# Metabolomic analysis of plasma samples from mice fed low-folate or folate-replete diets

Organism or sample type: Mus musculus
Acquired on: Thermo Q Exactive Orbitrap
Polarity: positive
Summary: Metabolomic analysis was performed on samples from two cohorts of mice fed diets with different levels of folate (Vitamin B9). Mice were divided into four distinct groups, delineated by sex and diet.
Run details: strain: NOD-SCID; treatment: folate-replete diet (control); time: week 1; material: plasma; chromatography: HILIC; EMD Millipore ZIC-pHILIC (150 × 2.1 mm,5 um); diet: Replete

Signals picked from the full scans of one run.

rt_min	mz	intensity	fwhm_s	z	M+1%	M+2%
6.42	394.189	1.4e5	15	-	-	-
6.42	77.038	1.2e5	12	-	-	-
6.44	160.076	8.8e5	13	-	-	-
6.44	142.065	7.8e5	19	-	-	-
6.44	765.225	6.7e5	19	1	56	25
6.44	211.980	3.4e5	14	-	-	-
6.44	212.014	3.2e5	13	-	-	-
6.44	84.396	3.1e5	14	-	-	-
6.44	431.169	3.1e5	10	-	-	-
6.44	837.613	3.0e5	43	-	-	-
6.44	283.074	2.8e5	9	-	-	-
6.44	155.075	2.7e5	12	-	-	-
6.44	90.066	2.5e5	49	-	-	-
6.44	800.614	2.3e5	29	-	-	-
6.44	89.038	1.7e5	10	-	-	-
6.44	138.052	1.6e5	10	-	-	-
6.44	635.244	1.6e5	8	-	-	-
6.44	447.346	1.3e5	27	-	-	-
6.44	163.133	1.3e5	27	-	-	-
6.44	89.842	1.2e5	70	-	-	-
6.46	188.004	8.6e5	10	-	-	-
6.46	188.082	6.4e5	20	-	-	-
6.46	416.184	5.8e5	22	-	-	-
6.46	142.069	4.3e5	16	-	-	-
6.46	804.550	3.6e5	85	-	-	-
6.46	188.087	2.6e5	15	-	-	-
6.46	91.054	2.1e5	13	-	-	-
6.46	156.079	1.8e5	8	-	-	-
6.46	427.040	1.5e5	7	-	-	-
6.46	123.092	1.3e5	20	-	-	-
6.46	157.076	1.2e5	13	-	-	-
6.48	176.128	4.3e5	14	-	-	-
6.48	190.074	4.1e5	14	-	-	-
6.48	828.550	2.9e5	36	-	-	-
6.48	81.045	1.8e5	43	-	-	-
6.48	267.134	1.7e5	27	-	-	-
6.48	705.580	1.6e5	20	-	-	-
6.48	362.138	1.4e5	10	-	-	-
6.48	89.729	1.2e5	12	-	-	-
6.50	282.119	1.0e6	18	1	20	-
6.50	188.001	7.2e5	15	-	-	-
6.50	138.054	3.4e5	6	-	-	-
6.50	878.437	3.0e5	20	-	-	-
6.50	757.397	3.0e5	28	-	-	-
6.50	771.239	2.8e5	22	-	-	-
6.50	188.091	2.7e5	12	-	-	-
6.50	587.307	1.7e5	18	-	-	-
6.50	259.020	1.4e5	6	-	-	-
6.50	164.067	1.3e5	23	-	-	-
6.50	310.044	1.3e5	18	-	-	-
6.52	205.110	2.8e5	8	-	-	-
6.52	877.767	2.5e5	5	-	-	-
6.52	87.175	2.2e5	19	-	-	-
6.52	904.589	1.5e5	21	-	-	-
6.54	821.268	8.8e5	22	1	36	-
6.54	105.954	4.2e5	149	-	-	-
6.54	126.074	2.2e5	63	-	-	-
6.54	191.128	1.6e5	25	-	-	-
6.54	733.556	1.2e5	7	-	-	-
6.54	217.107	1.2e5	43	-	-	-
6.56	155.045	8.8e5	21	-	-	-
6.56	218.175	2.0e5	11	-	-	-
6.56	747.270	1.3e5	26	-	-	-
6.56	195.088	1.0e5	11	-	-	-
6.57	186.124	3.2e5	86	-	-	-
6.57	232.174	2.3e5	15	-	-	-
6.59	312.111	2.9e5	15	-	-	-
6.59	497.133	2.7e5	26	-	-	-
6.59	187.108	2.7e5	16	-	-	-
6.59	147.984	2.1e5	142	-	-	-
6.59	203.139	1.8e5	15	-	-	-
6.59	150.077	1.5e5	18	-	-	-
6.59	136.062	1.3e5	15	-	-	-
6.59	128.071	1.2e5	16	-	-	-
6.59	172.097	1.0e5	8	-	-	-
6.61	231.143	1.8e5	42	-	-	-
6.63	212.103	6.4e5	76	-	-	-
6.63	123.964	3.9e5	153	-	-	-
6.63	212.015	3.7e5	16	-	-	-
6.63	171.076	1.9e5	27	-	-	-
6.63	110.071	1.2e5	48	-	-	-
6.63	312.120	9.9e4	11	-	-	-
6.63	82.014	9.6e4	12	-	-	-
6.65	276.195	4.1e5	102	-	-	-
6.65	126.055	2.6e5	15	-	-	-
6.65	129.066	2.5e5	27	-	-	-
6.65	519.116	1.9e5	20	-	-	-
6.65	393.176	1.4e5	7	-	-	-
6.65	199.169	1.3e5	9	-	-	-
6.65	87.062	1.2e5	18	-	-	-
6.67	322.847	6.5e5	40	-	-	-
6.67	172.060	4.2e5	14	-	-	-
6.67	212.109	3.6e5	52	-	-	-
6.67	144.066	3.6e5	16	-	-	-
6.67	213.123	3.2e5	97	-	-	-
6.67	423.182	3.0e5	39	-	-	-
6.67	379.203	2.3e5	28	-	-	-
6.67	214.143	2.3e5	14	-	-	-
6.67	199.064	2.2e5	11	-	-	-
6.67	109.101	2.0e5	126	-	-	-
6.67	222.097	2.0e5	18	-	-	-
6.67	236.916	1.8e5	56	-	-	-
6.67	842.735	1.4e5	20	-	-	-
6.67	212.128	1.3e5	14	-	-	-
6.69	455.180	7.5e5	13	-	-	-
6.69	212.177	3.7e5	67	-	-	-
6.69	877.936	3.5e5	23	-	-	-
6.69	186.076	3.1e5	15	-	-	-
6.69	212.897	2.3e5	39	-	-	-
6.69	130.061	2.2e5	14	-	-	-
6.69	323.190	2.1e5	19	-	-	-
6.69	282.048	1.4e5	12	-	-	-
6.69	800.614	1.3e5	9	-	-	-
6.69	843.070	8.7e4	8	-	-	-
6.71	266.074	8.5e5	14	-	-	-
6.71	103.955	8.0e5	120	-	-	-
6.71	204.087	5.0e5	18	-	-	-
6.71	196.072	2.9e5	15	-	-	-
6.71	98.071	1.6e5	5	-	-	-
6.71	768.587	1.1e5	14	-	-	-
6.71	796.523	1.0e5	6	-	-	-
6.71	131.053	9.2e4	8	-	-	-
6.71	438.179	8.8e4	7	-	-	-
6.73	211.069	5.0e5	14	-	-	-
6.73	835.409	4.2e5	19	-	-	-
6.73	245.149	1.1e5	14	-	-	-
6.75	90.091	9.0e5	18	-	-	-
6.75	237.911	7.1e5	40	-	-	-
6.75	878.270	3.3e5	8	-	-	-
6.75	87.510	1.8e5	11	-	-	-
6.75	154.086	1.2e5	28	-	-	-
6.75	148.060	1.1e5	12	-	-	-
6.75	135.104	1.1e5	15	-	-	-
6.77	322.187	1.1e6	21	-	-	-
6.77	326.843	4.8e5	42	-	-	-
6.77	244.079	4.7e5	28	-	-	-
6.77	657.202	3.6e5	42	1	43	-
6.77	228.134	3.6e5	19	-	-	-
6.77	150.112	3.3e5	11	-	-	-
6.77	212.081	3.2e5	25	-	-	-
6.77	229.155	3.2e5	25	-	-	-
6.77	210.899	2.7e5	76	-	-	-
6.77	84.396	2.6e5	13	-	-	-
6.77	192.888	2.4e5	45	-	-	-
6.77	892.717	2.1e5	9	-	-	-
6.77	318.191	2.1e5	21	-	-	-
6.77	234.918	2.0e5	33	-	-	-
6.77	285.079	1.9e5	14	-	-	-
6.77	252.048	1.8e5	8	-	-	-
6.77	176.113	1.8e5	18	-	-	-
6.77	89.618	1.8e5	7	-	-	-
6.77	878.604	1.6e5	25	-	-	-
6.77	212.112	1.6e5	44	-	-	-
6.77	125.107	1.5e5	68	-	-	-
6.77	327.116	1.5e5	20	-	-	-
6.77	84.620	1.2e5	29	-	-	-
6.77	87.062	1.2e5	23	-	-	-
6.77	237.087	1.0e5	19	-	-	-
6.79	139.043	2.7e5	8	-	-	-
6.79	835.075	2.2e5	21	-	-	-
6.79	224.113	1.5e5	18	-	-	-
6.79	364.053	1.5e5	11	-	-	-
6.79	143.082	1.4e5	18	-	-	-
6.79	100.112	9.7e4	9	-	-	-
6.81	119.016	8.3e5	14	-	-	-
6.81	139.044	7.4e5	7	-	-	-
6.81	291.031	6.2e5	12	-	-	-
6.81	614.180	5.6e5	59	1	42	-
6.81	878.103	4.3e5	29	-	-	-
6.81	139.093	3.4e5	8	-	-	-
6.81	729.869	3.2e5	8	-	-	-
6.81	193.095	2.0e5	21	-	-	-
6.81	228.072	1.4e5	14	-	-	-
6.81	90.177	1.2e5	9	-	-	-
6.81	421.200	1.1e5	11	-	-	-
6.81	269.098	8.8e4	14	-	-	-
6.83	354.156	8.4e5	11	1	11	-
6.83	194.085	7.4e5	55	-	-	-
6.83	383.217	6.9e5	102	-	-	-
6.83	754.217	5.2e5	13	-	-	-
6.83	113.107	3.8e5	18	-	-	-
6.83	332.929	2.7e5	14	-	-	-
6.83	405.199	2.2e5	25	-	-	-
6.83	217.068	2.1e5	13	-	-	-
6.83	161.092	2.0e5	16	-	-	-
6.83	619.184	1.8e5	27	-	-	-
6.83	353.160	1.6e5	8	-	-	-
6.83	384.149	1.5e5	11	-	-	-
6.83	136.043	1.5e5	14	-	-	-
6.83	227.064	1.5e5	9	-	-	-
6.83	215.035	1.5e5	35	-	-	-
6.83	310.130	1.3e5	11	-	-	-
6.83	261.121	1.3e5	14	-	-	-
6.83	227.038	1.2e5	12	-	-	-
6.83	315.166	1.0e5	19	-	-	-
6.83	337.129	9.5e4	7	-	-	-
6.85	139.056	9.4e5	13	-	-	-
6.85	324.845	8.9e5	40	-	-	-
6.85	286.076	8.6e5	14	-	-	-
6.85	139.055	7.4e5	13	-	-	-
